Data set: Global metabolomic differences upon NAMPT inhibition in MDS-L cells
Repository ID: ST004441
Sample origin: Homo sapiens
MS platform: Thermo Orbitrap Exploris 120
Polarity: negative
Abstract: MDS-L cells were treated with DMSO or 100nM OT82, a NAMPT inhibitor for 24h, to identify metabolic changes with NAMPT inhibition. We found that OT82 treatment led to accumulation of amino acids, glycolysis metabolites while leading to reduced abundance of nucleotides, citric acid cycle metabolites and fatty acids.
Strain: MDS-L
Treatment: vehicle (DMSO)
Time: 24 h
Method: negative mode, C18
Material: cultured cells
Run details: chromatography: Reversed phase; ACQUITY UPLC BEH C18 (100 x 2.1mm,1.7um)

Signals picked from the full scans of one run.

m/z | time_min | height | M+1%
218.852 | 3.65 | 2.1e5 | 15
343.886 | 3.65 | 1.5e5 | -
443.242 | 3.65 | 1.2e5 | -
202.958 | 3.65 | 4.6e4 | -
314.805 | 3.65 | 3.8e4 | -
297.244 | 3.65 | 3.7e4 | -
184.916 | 3.65 | 3.1e4 | -
173.829 | 3.65 | 3.1e4 | -
253.217 | 3.65 | 2.8e4 | -
126.905 | 3.65 | 2.8e4 | -
222.121 | 3.66 | 4.0e4 | -
314.785 | 3.66 | 4.0e4 | -
345.155 | 3.66 | 4.0e4 | -
199.170 | 3.66 | 3.4e4 | -
298.857 | 3.66 | 3.1e4 | -
369.258 | 3.66 | 3.0e4 | -
174.887 | 3.66 | 2.4e5 | -
316.779 | 3.67 | 1.7e5 | -
345.883 | 3.67 | 1.2e5 | -
403.325 | 3.67 | 5.0e4 | -
306.197 | 3.67 | 3.8e4 | -
145.027 | 3.67 | 3.4e4 | -
168.981 | 3.67 | 3.4e4 | -
93.021 | 3.68 | 1.5e5 | -
270.797 | 3.68 | 3.9e4 | -
159.942 | 3.68 | 2.5e5 | -
272.820 | 3.68 | 6.6e4 | -
317.779 | 3.68 | 5.5e4 | -
200.986 | 3.68 | 4.9e4 | -
116.972 | 3.68 | 1.1e5 | -
100.926 | 3.68 | 6.7e4 | -
501.110 | 3.68 | 4.3e4 | -
138.890 | 3.68 | 4.1e4 | -
257.846 | 3.69 | 1.8e5 | -
679.546 | 3.69 | 4.5e4 | -
264.945 | 3.69 | 3.1e4 | -
669.298 | 3.69 | 2.0e5 | 45
160.943 | 3.69 | 1.2e5 | -
383.189 | 3.69 | 7.5e4 | -
517.394 | 3.69 | 3.4e4 | -
153.869 | 3.70 | 1.0e5 | -
343.220 | 3.70 | 6.6e4 | -
817.624 | 3.70 | 4.9e4 | -
116.905 | 3.70 | 4.4e4 | -
344.886 | 3.70 | 4.3e4 | -
114.949 | 3.70 | 3.4e5 | -
137.892 | 3.70 | 1.9e5 | -
589.469 | 3.70 | 1.3e5 | -
338.761 | 3.70 | 9.5e4 | -
176.884 | 3.70 | 8.3e4 | -
421.148 | 3.70 | 7.3e4 | -
218.858 | 3.70 | 6.1e4 | -
171.832 | 3.70 | 5.8e4 | -
760.512 | 3.70 | 4.6e4 | -
445.372 | 3.71 | 2.8e5 | 34
589.518 | 3.71 | 2.0e5 | 49
341.223 | 3.71 | 1.9e5 | -
523.349 | 3.71 | 1.8e5 | -
319.241 | 3.71 | 1.4e5 | -
419.151 | 3.71 | 1.4e5 | -
116.962 | 3.71 | 5.4e4 | -
343.177 | 3.71 | 4.0e4 | -
345.282 | 3.71 | 3.4e4 | -
396.764 | 3.71 | 3.3e4 | -
567.536 | 3.71 | 2.6e5 | 43
132.900 | 3.71 | 2.2e5 | -
757.657 | 3.71 | 1.8e5 | 62
258.864 | 3.71 | 1.2e5 | -
160.868 | 3.71 | 8.0e4 | -
159.919 | 3.71 | 4.9e4 | -
691.537 | 3.71 | 4.3e4 | -
367.270 | 3.71 | 4.0e4 | -
160.912 | 3.71 | 3.5e4 | -
479.118 | 3.71 | 3.2e4 | -
83.025 | 3.72 | 2.9e5 | -
72.993 | 3.72 | 1.5e5 | -
254.852 | 3.72 | 8.4e4 | -
154.966 | 3.72 | 7.1e4 | -
162.866 | 3.72 | 6.9e4 | -
321.238 | 3.72 | 6.6e4 | -
199.851 | 3.72 | 5.6e4 | -
237.098 | 3.72 | 4.8e4 | -
95.952 | 3.72 | 3.7e4 | -
88.004 | 3.72 | 2.2e5 | -
171.832 | 3.72 | 8.9e4 | -
424.185 | 3.72 | 7.5e4 | -
368.242 | 3.72 | 6.1e4 | -
160.869 | 3.72 | 5.0e4 | -
342.226 | 3.72 | 3.9e4 | -
654.461 | 3.72 | 2.9e4 | -
525.201 | 3.73 | 8.9e4 | -
276.054 | 3.73 | 6.5e4 | -
258.845 | 3.73 | 5.9e4 | -
594.220 | 3.73 | 5.6e4 | -
423.182 | 3.74 | 3.4e5 | -
343.171 | 3.74 | 2.3e5 | -
201.957 | 3.74 | 2.0e5 | -
245.067 | 3.74 | 1.3e5 | -
194.049 | 3.74 | 1.0e5 | -
303.109 | 3.74 | 1.0e5 | -
535.413 | 3.74 | 9.1e4 | -
345.028 | 3.74 | 8.4e4 | -
447.270 | 3.74 | 7.2e4 | -
144.923 | 3.74 | 6.7e4 | -
241.145 | 3.74 | 6.6e4 | -
431.320 | 3.74 | 6.5e4 | -
286.987 | 3.74 | 5.5e4 | -
201.077 | 3.74 | 3.1e5 | -
100.934 | 3.74 | 2.9e5 | -
351.252 | 3.74 | 2.6e5 | -
203.056 | 3.74 | 2.4e5 | -
161.100 | 3.74 | 1.9e5 | -
227.093 | 3.74 | 1.7e5 | -
329.270 | 3.74 | 1.6e5 | -
157.051 | 3.74 | 1.4e5 | -
199.061 | 3.74 | 9.1e4 | -
272.971 | 3.74 | 8.0e4 | -
184.916 | 3.74 | 7.8e4 | -
157.886 | 3.74 | 7.7e4 | -
158.082 | 3.74 | 7.1e4 | -
299.150 | 3.74 | 6.9e4 | -
115.921 | 3.74 | 6.7e4 | -
183.066 | 3.74 | 6.1e4 | -
199.007 | 3.74 | 5.3e4 | -
79.030 | 3.74 | 4.9e4 | -
213.041 | 3.74 | 4.9e4 | -
345.119 | 3.74 | 3.8e4 | -
210.044 | 3.75 | 3.7e5 | -
165.019 | 3.75 | 3.1e5 | -
175.061 | 3.75 | 2.9e5 | -
97.066 | 3.75 | 2.4e5 | -
285.083 | 3.75 | 2.1e5 | -
259.082 | 3.75 | 1.6e5 | -
273.134 | 3.75 | 1.6e5 | -
287.114 | 3.75 | 1.5e5 | -
229.072 | 3.75 | 1.5e5 | -
231.124 | 3.75 | 1.4e5 | -
377.290 | 3.75 | 1.3e5 | -
201.040 | 3.75 | 1.3e5 | -
181.014 | 3.75 | 1.2e5 | -
163.040 | 3.75 | 1.2e5 | -
403.325 | 3.75 | 1.1e5 | -
535.403 | 3.75 | 1.1e5 | -
315.145 | 3.75 | 9.6e4 | -
185.046 | 3.75 | 9.5e4 | -
247.119 | 3.75 | 8.9e4 | -
172.958 | 3.75 | 8.6e4 | -
207.106 | 3.75 | 8.5e4 | -
127.076 | 3.75 | 7.8e4 | -
285.134 | 3.75 | 7.5e4 | -
139.038 | 3.75 | 7.5e4 | -
329.124 | 3.75 | 7.2e4 | -
453.271 | 3.75 | 7.2e4 | -
222.121 | 3.75 | 6.3e4 | -
164.035 | 3.75 | 5.9e4 | -
169.051 | 3.75 | 5.7e4 | -
122.025 | 3.75 | 5.7e4 | -
313.130 | 3.75 | 5.6e4 | -
205.072 | 3.75 | 5.6e4 | -
307.194 | 3.75 | 5.4e4 | -
200.986 | 3.75 | 5.4e4 | -
169.087 | 3.75 | 5.4e4 | -
93.001 | 3.75 | 5.0e4 | -
130.957 | 3.75 | 4.9e4 | -
331.176 | 3.75 | 4.8e4 | -
233.067 | 3.75 | 4.7e4 | -
243.051 | 3.75 | 4.5e4 | -
328.997 | 3.75 | 4.1e4 | -
211.134 | 3.75 | 4.0e4 | -
245.103 | 3.75 | 3.7e5 | -
248.080 | 3.75 | 3.4e5 | 25
473.385 | 3.75 | 2.9e5 | 42
259.119 | 3.75 | 2.7e5 | -
187.061 | 3.75 | 2.3e5 | -
168.034 | 3.75 | 2.1e5 | -
257.103 | 3.75 | 2.0e5 | -
143.071 | 3.75 | 1.9e5 | -
213.077 | 3.75 | 1.6e5 | -
152.986 | 3.75 | 1.6e5 | -
309.280 | 3.75 | 1.5e5 | -
247.082 | 3.75 | 1.5e5 | -
171.066 | 3.75 | 1.5e5 | -
189.040 | 3.75 | 1.4e5 | -
133.051 | 3.75 | 1.2e5 | -
255.088 | 3.75 | 1.1e5 | -
372.294 | 3.75 | 1.1e5 | -
289.093 | 3.75 | 9.9e4 | -
275.114 | 3.75 | 9.8e4 | -
271.082 | 3.75 | 9.6e4 | -
219.087 | 3.75 | 9.0e4 | -
317.124 | 3.75 | 9.0e4 | -
146.046 | 3.75 | 8.9e4 | -
233.103 | 3.75 | 8.4e4 | -
131.071 | 3.75 | 7.6e4 | -
301.166 | 3.75 | 7.2e4 | -
257.067 | 3.75 | 6.3e4 | -
269.103 | 3.75 | 6.2e4 | -
297.244 | 3.75 | 6.1e4 | -
317.088 | 3.75 | 6.1e4 | -
407.265 | 3.75 | 6.0e4 | -
